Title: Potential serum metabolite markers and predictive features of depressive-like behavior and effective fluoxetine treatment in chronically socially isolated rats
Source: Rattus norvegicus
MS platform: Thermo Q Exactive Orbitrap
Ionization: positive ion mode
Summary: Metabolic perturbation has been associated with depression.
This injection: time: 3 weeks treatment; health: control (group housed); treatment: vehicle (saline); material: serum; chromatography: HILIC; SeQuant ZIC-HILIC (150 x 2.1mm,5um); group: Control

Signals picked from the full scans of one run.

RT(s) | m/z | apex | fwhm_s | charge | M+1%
726 | 220.0882 | 1.0e5 | 26 | - | -
726 | 126.0218 | 9.8e4 | 62 | - | -
726 | 76.0756 | 9.7e4 | 136 | - | -
726 | 144.0653 | 9.0e4 | 56 | - | -
726 | 168.0386 | 8.9e4 | 145 | - | -
726 | 566.3202 | 8.5e4 | 26 | - | -
726 | 282.1178 | 6.8e4 | 29 | - | -
726 | 808.5789 | 4.4e4 | 16 | - | -
726 | 178.1223 | 4.4e4 | 26 | - | -
726 | 204.1227 | 4.3e4 | 29 | - | -
729 | 144.9819 | 9.6e5 | 23 | - | -
729 | 130.1588 | 5.3e5 | 49 | - | -
729 | 141.1132 | 5.0e5 | 23 | - | -
729 | 146.0809 | 4.2e5 | 69 | - | -
729 | 518.3208 | 2.8e5 | 23 | - | -
729 | 144.1017 | 2.4e5 | 66 | - | -
729 | 218.0007 | 2.4e5 | 10 | - | -
729 | 163.1155 | 1.8e5 | 88 | - | -
729 | 285.9879 | 1.7e5 | 13 | - | -
729 | 158.1173 | 1.5e5 | 76 | - | -
729 | 542.3210 | 1.0e5 | 19 | 1 | 39
729 | 780.5489 | 5.5e4 | 26 | - | -
729 | 284.3305 | 5.4e4 | 106 | - | -
729 | 125.0758 | 5.2e4 | 59 | - | -
729 | 156.0419 | 5.2e4 | 69 | - | -
729 | 254.0936 | 4.3e4 | 106 | - | -
729 | 264.1072 | 4.2e4 | 13 | - | -
729 | 156.0719 | 4.0e4 | 46 | - | -
729 | 160.0966 | 3.9e4 | 19 | - | -
729 | 174.0814 | 2.9e4 | 30 | - | -
732 | 87.0552 | 1.6e6 | 13 | - | -
732 | 132.0765 | 1.4e6 | 13 | 1 | 4
732 | 173.0918 | 1.3e6 | 10 | - | -
732 | 114.0660 | 9.7e5 | 26 | - | -
732 | 116.0340 | 9.6e5 | 13 | - | -
732 | 127.0864 | 6.5e5 | 10 | - | -
732 | 496.3389 | 4.1e5 | 86 | 1 | 29
732 | 74.0236 | 4.0e5 | 16 | - | -
732 | 107.0468 | 3.3e5 | 10 | - | -
732 | 203.1023 | 3.0e5 | 13 | - | -
732 | 134.0576 | 2.4e5 | 10 | - | -
732 | 154.0205 | 2.3e5 | 13 | - | -
732 | 70.0287 | 1.9e5 | 10 | - | -
732 | 544.3386 | 1.7e5 | 66 | - | -
732 | 196.1077 | 1.6e5 | 13 | - | -
732 | 157.0605 | 1.6e5 | 10 | - | -
732 | 758.5676 | 1.3e5 | 149 | 1 | 54
732 | 189.0866 | 1.2e5 | 13 | - | -
732 | 138.0544 | 1.2e5 | 26 | - | -
732 | 522.3552 | 7.9e4 | 79 | - | -
732 | 782.5667 | 7.4e4 | 93 | - | -
732 | 525.3734 | 6.0e4 | 30 | - | -
732 | 118.0802 | 5.9e4 | 13 | - | -
732 | 810.5984 | 5.7e4 | 152 | - | -
732 | 157.0970 | 5.6e4 | 73 | - | -
732 | 832.5781 | 4.6e4 | 19 | - | -
732 | 201.1230 | 3.6e4 | 13 | - | -
736 | 150.0759 | 1.3e6 | 10 | - | -
736 | 229.1179 | 1.1e6 | 36 | 1 | 11
736 | 106.0459 | 4.9e5 | 13 | - | -
736 | 896.4844 | 3.8e5 | 13 | 2 | 116
736 | 166.0861 | 2.6e5 | 191 | - | -
736 | 520.3390 | 2.2e5 | 66 | - | -
736 | 102.1276 | 1.7e5 | 945 | - | -
736 | 92.0463 | 1.6e5 | 13 | - | -
736 | 176.1026 | 1.3e5 | 16 | - | -
736 | 331.1105 | 1.3e5 | 36 | - | -
736 | 252.1073 | 1.2e5 | 26 | - | -
736 | 336.1910 | 9.3e4 | 13 | - | -
736 | 110.0599 | 8.8e4 | 245 | - | -
736 | 274.0892 | 8.2e4 | 16 | - | -
736 | 83.0519 | 8.1e4 | 33 | - | -
736 | 553.7769 | 7.0e4 | 10 | - | -
736 | 122.0711 | 4.6e4 | 19 | - | -
736 | 251.0997 | 4.5e4 | 30 | - | -
736 | 238.0863 | 3.7e4 | 100 | - | -
739 | 139.0551 | 9.8e5 | 13 | - | -
739 | 249.1076 | 6.3e5 | 13 | - | -
739 | 178.0085 | 5.4e5 | 13 | - | -
739 | 183.0190 | 1.4e5 | 13 | - | -
739 | 124.0887 | 1.0e5 | 46 | - | -
739 | 121.0840 | 2.2e4 | 56 | - | -
742 | 199.9904 | 1.6e5 | 16 | - | -
742 | 135.0480 | 1.5e5 | 13 | - | -
742 | 234.0968 | 1.5e5 | 26 | - | -
742 | 245.9956 | 4.5e4 | 13 | - | -
742 | 360.1491 | 4.3e4 | 13 | - | -
742 | 188.0704 | 2.2e4 | 23 | - | -
745 | 292.1019 | 3.9e4 | 23 | - | -
745 | 294.9383 | 3.7e4 | 13 | - | -
745 | 86.0234 | 3.1e4 | 96 | - | -
745 | 177.1344 | 1.9e4 | 13 | - | -
749 | 114.0661 | 8.2e5 | 33 | - | -
749 | 88.0756 | 7.9e5 | 43 | - | -
749 | 74.0600 | 6.2e5 | 27 | - | -
749 | 130.1589 | 5.4e5 | 20 | - | -
749 | 141.1132 | 5.2e5 | 46 | - | -
749 | 164.0916 | 4.6e5 | 13 | - | -
749 | 309.1286 | 3.9e5 | 36 | 1 | 14
749 | 148.0425 | 2.8e5 | 10 | - | -
749 | 310.1126 | 1.4e5 | 30 | - | -
749 | 138.0543 | 7.4e4 | 30 | - | -
749 | 291.1180 | 4.5e4 | 30 | - | -
749 | 238.1107 | 3.5e4 | 43 | - | -
749 | 353.0922 | 3.2e4 | 13 | - | -
749 | 236.0833 | 3.0e4 | 103 | - | -
749 | 118.0902 | 2.7e4 | 13 | - | -
749 | 391.2833 | 2.6e4 | 17 | - | -
749 | 784.5800 | 2.5e4 | 93 | - | -
749 | 342.3358 | 2.4e4 | 77 | - | -
749 | 226.1643 | 2.2e4 | 60 | - | -
749 | 96.0571 | 2.2e4 | 13 | - | -
749 | 128.0816 | 2.1e4 | 17 | - | -
749 | 123.0872 | 1.8e4 | 27 | - | -
752 | 60.0558 | 5.0e5 | 46 | - | -
752 | 61.0398 | 4.5e5 | 85 | - | -
752 | 310.0560 | 3.7e4 | 33 | - | -
752 | 393.2969 | 2.8e4 | 26 | - | -
755 | 113.1071 | 4.9e5 | 10 | 1 | 9
755 | 402.1257 | 3.3e5 | 20 | 1 | 17
755 | 212.1002 | 2.1e5 | 10 | - | -
755 | 302.2067 | 1.6e5 | 43 | 1 | 16
755 | 860.4703 | 9.8e4 | 20 | - | -
755 | 406.1326 | 6.6e4 | 17 | - | -
755 | 273.1074 | 2.8e4 | 30 | - | -
755 | 238.1088 | 2.6e4 | 20 | - | -
759 | 129.1021 | 5.5e5 | 20 | 1 | 6
759 | 227.0634 | 4.5e5 | 10 | - | -
759 | 188.0551 | 4.2e5 | 10 | - | -
759 | 249.0452 | 2.8e5 | 10 | - | -
762 | 70.0651 | 8.8e5 | 10 | 1 | 8
762 | 142.0497 | 1.8e5 | 16 | - | -
762 | 126.0547 | 5.5e4 | 271 | - | -
762 | 142.1166 | 3.6e4 | 205 | - | -
762 | 83.0436 | 2.6e4 | 30 | - | -
762 | 178.0860 | 2.2e4 | 90 | - | -
765 | 373.1796 | 1.3e6 | 13 | - | -
765 | 115.0864 | 1.1e6 | 13 | - | -
765 | 200.1026 | 1.1e6 | 13 | - | -
765 | 214.0584 | 1.1e6 | 13 | - | -
765 | 177.1001 | 1.1e6 | 13 | - | -
765 | 220.0664 | 9.3e5 | 20 | 1 | 8
765 | 114.0548 | 8.1e5 | 13 | - | -
765 | 133.0969 | 5.4e5 | 13 | - | -
765 | 61.0398 | 4.6e5 | 13 | - | -
765 | 160.0734 | 4.5e5 | 16 | - | -
765 | 141.0656 | 4.1e5 | 13 | - | -
765 | 395.1616 | 3.3e5 | 13 | - | -
765 | 86.0598 | 2.8e5 | 261 | - | -
765 | 271.0481 | 2.6e5 | 13 | - | -
765 | 130.0973 | 2.5e5 | 13 | - | -
765 | 199.0817 | 1.9e5 | 13 | - | -
765 | 153.0631 | 1.7e5 | 13 | - | -
765 | 181.0581 | 1.5e5 | 13 | - | -
765 | 177.0867 | 1.5e5 | 13 | - | -
765 | 254.1493 | 1.4e5 | 20 | - | -
765 | 131.0813 | 7.2e4 | 13 | - | -
765 | 155.0795 | 5.8e4 | 13 | - | -
765 | 68.0495 | 4.9e4 | 17 | - | -
765 | 521.3419 | 4.8e4 | 119 | - | -
765 | 760.5790 | 4.7e4 | 46 | - | -
765 | 236.0402 | 4.6e4 | 13 | - | -
765 | 158.1537 | 4.5e4 | 30 | - | -
765 | 523.3577 | 3.9e4 | 30 | - | -
765 | 371.3147 | 3.7e4 | 73 | - | -
765 | 119.0602 | 3.6e4 | 37 | - | -
765 | 96.0573 | 3.5e4 | 70 | - | -
765 | 243.0786 | 3.1e4 | 46 | - | -
765 | 106.0860 | 2.8e4 | 73 | - | -
765 | 173.1282 | 2.7e4 | 23 | - | -
765 | 92.0367 | 2.2e4 | 80 | - | -
765 | 136.1118 | 2.1e4 | 23 | - | -
769 | 144.9820 | 1.1e6 | 37 | - | -
769 | 122.0809 | 9.7e5 | 10 | - | -
769 | 130.1589 | 5.1e5 | 20 | - | -
769 | 417.1437 | 1.2e5 | 17 | - | -
769 | 286.1392 | 9.5e4 | 17 | - | -
769 | 288.1909 | 3.5e4 | 30 | - | -
769 | 167.0449 | 3.0e4 | 83 | - | -
769 | 230.1134 | 2.7e4 | 20 | - | -
769 | 182.0089 | 2.2e4 | 63 | - | -
769 | 105.0444 | 1.9e4 | 47 | - | -
772 | 288.0741 | 2.1e5 | 37 | - | -
772 | 270.0636 | 1.7e5 | 33 | - | -
772 | 191.0659 | 1.1e5 | 13 | - | -
772 | 83.0683 | 8.8e4 | 23 | - | -
772 | 144.0476 | 2.1e4 | 36 | - | -
775 | 60.0558 | 4.7e5 | 67 | - | -
775 | 401.1733 | 1.6e5 | 17 | - | -
775 | 834.8876 | 1.2e5 | 20 | 2 | 66
775 | 100.0392 | 4.0e4 | 106 | - | -
775 | 180.1017 | 2.4e4 | 80 | - | -
775 | 178.0084 | 2.3e4 | 54 | - | -
779 | 84.0806 | 6.6e5 | 43 | - | -
779 | 114.0661 | 6.6e5 | 20 | - | -
779 | 270.0999 | 6.5e5 | 13 | - | -
779 | 61.0398 | 5.1e5 | 76 | - | -
779 | 83.0577 | 4.2e5 | 60 | - | -
779 | 266.1591 | 2.3e5 | 13 | - | -
779 | 260.0265 | 1.4e5 | 13 | - | -
